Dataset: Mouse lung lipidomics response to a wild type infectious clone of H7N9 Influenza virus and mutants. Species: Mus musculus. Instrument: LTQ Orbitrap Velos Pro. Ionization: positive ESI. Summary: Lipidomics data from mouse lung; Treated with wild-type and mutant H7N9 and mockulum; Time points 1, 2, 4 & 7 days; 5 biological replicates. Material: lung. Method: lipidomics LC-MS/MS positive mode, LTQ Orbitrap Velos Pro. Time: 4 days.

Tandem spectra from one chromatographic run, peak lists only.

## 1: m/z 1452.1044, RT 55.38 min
718.6650	100
734.6429	80
692.7229	54
760.7190	33
732.7532	14
748.7302	14
774.6467	13
1393.1360	11
943.8290	7
719.4545	6
917.7334	6
1434.2568	6
466.0045	6
703.7245	6
842.9731	6
911.7115	5
717.7264	5
819.9172	5

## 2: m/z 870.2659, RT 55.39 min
821.2802	100
357.0913	40
820.5043	28
359.0383	28
835.3224	28
358.0687	26
356.0790	16
507.1807	15
449.1779	11
360.1818	10
355.0959	10
447.2314	9
581.1680	9
448.2217	8
433.2450	8
374.1753	8
506.2041	7
431.1771	7

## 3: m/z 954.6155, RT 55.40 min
936.6001	100
371.0802	31
910.8887	26
937.3928	23
760.6758	22
583.8026	18
346.3218	17
894.7454	17
779.0376	14
918.9818	12
804.7339	11
327.2069	10
504.5730	10
795.8700	10
610.1459	10
891.4037	10
379.3188	9
670.2407	9

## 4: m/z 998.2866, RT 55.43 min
963.1874	100
503.1334	63
429.1182	57
355.1487	33
371.1202	27
281.0697	13
341.0941	12
267.1406	10
445.2065	10
947.3175	4
221.0760	4
325.1550	3
519.1224	3
250.9596	3
415.0416	2
265.1647	2
961.4711	2
937.9767	2

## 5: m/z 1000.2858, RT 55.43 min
965.2705	100
429.2342	26
355.1923	25
505.2701	22
503.2343	17
371.2486	14
431.2077	12
430.2363	11
504.4697	10
281.2054	10
445.2734	9
341.0350	7
356.1001	7
357.1565	6
267.0308	6
982.7228	5
282.1889	5
948.4763	5

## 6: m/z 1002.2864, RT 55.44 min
967.2333	100
431.1461	24
506.2085	16
505.1962	15
432.1495	14
283.0703	13
504.1325	11
373.1978	10
507.2087	10
760.6896	10
282.0627	9
429.1470	9
355.1132	8
965.9045	8
356.1313	7
950.6875	7
523.2441	7
357.2533	6

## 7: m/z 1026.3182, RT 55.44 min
429.1613	100
430.1371	73
355.0589	70
504.1792	66
964.3645	64
503.1493	62
371.2320	60
281.1523	44
372.2034	35
341.1201	28
356.1429	25
446.1109	20
445.1182	19
963.5758	19
342.0531	17
267.0520	15
282.1024	15
967.4178	13

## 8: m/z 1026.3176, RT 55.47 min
503.2172	100
429.1201	82
355.1886	55
371.1270	39
963.2061	37
281.0040	35
341.0726	28
445.0399	26
266.9646	22
325.0679	11
415.1418	9
962.0294	6
251.0826	5
265.1843	5
281.8573	4
725.1675	4
223.1309	4
297.0562	3

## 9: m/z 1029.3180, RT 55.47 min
966.3396	100
504.1266	82
430.1334	67
429.1177	66
503.1664	63
431.0837	60
505.1796	52
355.0812	52
373.0458	45
281.9955	43
358.0613	37
281.0937	36
448.1461	35
371.1318	32
432.1664	28
356.9868	26
269.0299	26
341.1651	24

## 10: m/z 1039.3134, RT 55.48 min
989.7404	100
1023.8214	80
977.3085	75
1008.6583	65
864.9062	54
504.5815	41
984.2386	37
1021.9155	37
890.7739	37
755.6329	36
936.7397	32
860.8038	30
624.9647	30
402.1282	29
995.7388	29
563.3114	26
392.3964	25
490.5000	25

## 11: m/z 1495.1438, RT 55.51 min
761.6074	100
760.6569	100
734.6613	95
735.6223	86
774.6013	14
775.6234	14
748.6649	14
749.6611	13
1436.1460	10
944.7202	6
918.6758	6
943.6760	5
917.6855	5
762.6053	4
736.4913	3
846.7904	2
820.7821	1
819.7723	1

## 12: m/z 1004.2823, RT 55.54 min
1004.2762	100
969.2751	3
968.6593	1
433.0558	1
507.1262	1
